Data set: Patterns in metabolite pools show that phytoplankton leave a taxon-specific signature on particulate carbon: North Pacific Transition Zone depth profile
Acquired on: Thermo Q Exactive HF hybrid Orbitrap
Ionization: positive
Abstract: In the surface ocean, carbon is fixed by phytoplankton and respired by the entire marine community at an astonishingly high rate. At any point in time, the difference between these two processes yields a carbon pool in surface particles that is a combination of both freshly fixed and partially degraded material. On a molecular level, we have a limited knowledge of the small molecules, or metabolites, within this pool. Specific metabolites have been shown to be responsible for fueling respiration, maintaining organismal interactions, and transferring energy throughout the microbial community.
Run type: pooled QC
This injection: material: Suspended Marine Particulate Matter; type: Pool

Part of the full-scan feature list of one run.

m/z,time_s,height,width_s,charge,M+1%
114.055,138,5.3e4,45,-,-
152.107,138,5.3e4,29,-,-
138.091,138,5.3e4,143,-,-
194.093,138,5.1e4,40,-,-
95.050,138,5.1e4,28,-,-
288.144,138,5.1e4,113,-,-
242.139,138,4.9e4,5,-,-
244.154,138,4.8e4,15,-,-
109.065,138,4.6e4,40,-,-
208.108,138,4.6e4,10,-,-
254.139,138,4.3e4,14,-,-
199.097,138,4.2e4,5,-,-
98.097,138,4.0e4,11,-,-
130.086,139,3.1e5,6,-,-
300.192,139,2.3e5,5,-,-
152.082,139,2.1e5,397,-,-
211.144,139,2.1e5,4,-,-
110.060,139,2.0e5,9,-,-
203.139,139,1.6e5,11,-,-
196.145,139,1.3e5,4,-,-
237.123,139,1.2e5,6,-,-
259.255,139,1.2e5,5,-,-
204.124,139,1.1e5,5,-,-
189.113,139,1.0e5,163,-,-
188.128,139,9.7e4,12,-,-
280.155,139,9.4e4,5,-,-
137.071,139,9.3e4,141,-,-
193.109,139,8.9e4,53,-,-
286.128,139,8.7e4,4,-,-
136.076,139,8.6e4,9,-,-
210.113,139,8.4e4,8,-,-
263.111,139,8.3e4,5,-,-
166.109,139,7.8e4,8,-,-
176.082,139,7.7e4,14,-,-
256.166,139,7.7e4,13,-,-
231.124,139,7.4e4,32,-,-
205.109,139,7.0e4,51,-,-
144.102,139,6.9e4,35,-,-
150.066,139,6.6e4,31,-,-
163.087,139,6.0e4,62,-,-
191.128,139,5.7e4,156,-,-
340.176,139,5.6e4,4,-,-
242.284,139,5.6e4,10,-,-
225.123,139,5.6e4,31,-,-
225.134,139,5.3e4,5,-,-
145.097,139,5.3e4,18,-,-
219.124,139,5.1e4,5,-,-
147.055,139,4.6e4,33,-,-
184.097,139,4.3e4,9,-,-
183.113,139,4.3e4,29,-,-
240.171,139,4.2e4,9,-,-
140.071,139,4.1e4,12,-,-
121.076,139,3.6e4,7,-,-
315.301,140,2.6e5,7,1,26
228.123,140,2.4e5,11,-,-
163.098,140,2.1e5,7,-,-
142.098,140,1.5e5,8,-,-
168.077,140,1.1e5,401,-,-
191.093,140,1.0e5,12,-,-
178.086,140,1.0e5,5,-,-
187.004,140,9.4e4,9,-,-
154.080,140,9.3e4,5,-,-
168.102,140,9.1e4,9,-,-
134.071,140,8.8e4,150,-,-
173.129,140,8.7e4,5,-,-
156.102,140,8.6e4,10,-,-
230.103,140,6.6e4,9,-,-
110.080,140,5.2e4,34,-,-
244.264,140,5.0e4,41,-,-
154.086,140,4.9e4,101,-,-
139.075,140,4.8e4,27,-,-
168.088,140,4.8e4,11,-,-
152.071,140,4.5e4,98,-,-
101.080,140,4.4e4,5,-,-
218.103,140,4.1e4,10,-,-
380.174,141,1.1e5,10,-,-
190.072,141,9.0e4,8,-,-
394.189,141,8.3e4,9,-,-
329.280,141,7.4e4,12,-,-
229.118,141,5.5e4,188,-,-
422.184,141,5.3e4,39,-,-
312.193,141,5.2e4,7,-,-
63.058,141,5.0e4,187,-,-
136.022,141,4.5e4,170,-,-
152.118,141,4.3e4,77,-,-
161.082,141,3.7e4,9,-,-
165.067,142,1.0e5,35,-,-
124.042,142,6.7e4,28,-,-
165.077,142,5.9e4,21,-,-
298.097,142,5.8e4,19,-,-
336.148,142,5.2e4,12,-,-
177.077,142,4.9e4,18,-,-
130.061,142,3.9e4,6,-,-
206.104,142,3.6e4,5,-,-
256.300,143,5.7e4,52,-,-
281.150,143,4.0e4,9,-,-
225.207,144,2.4e5,34,-,-
126.078,144,1.2e5,40,-,-
275.091,144,1.2e5,33,-,-
135.067,144,1.1e5,19,-,-
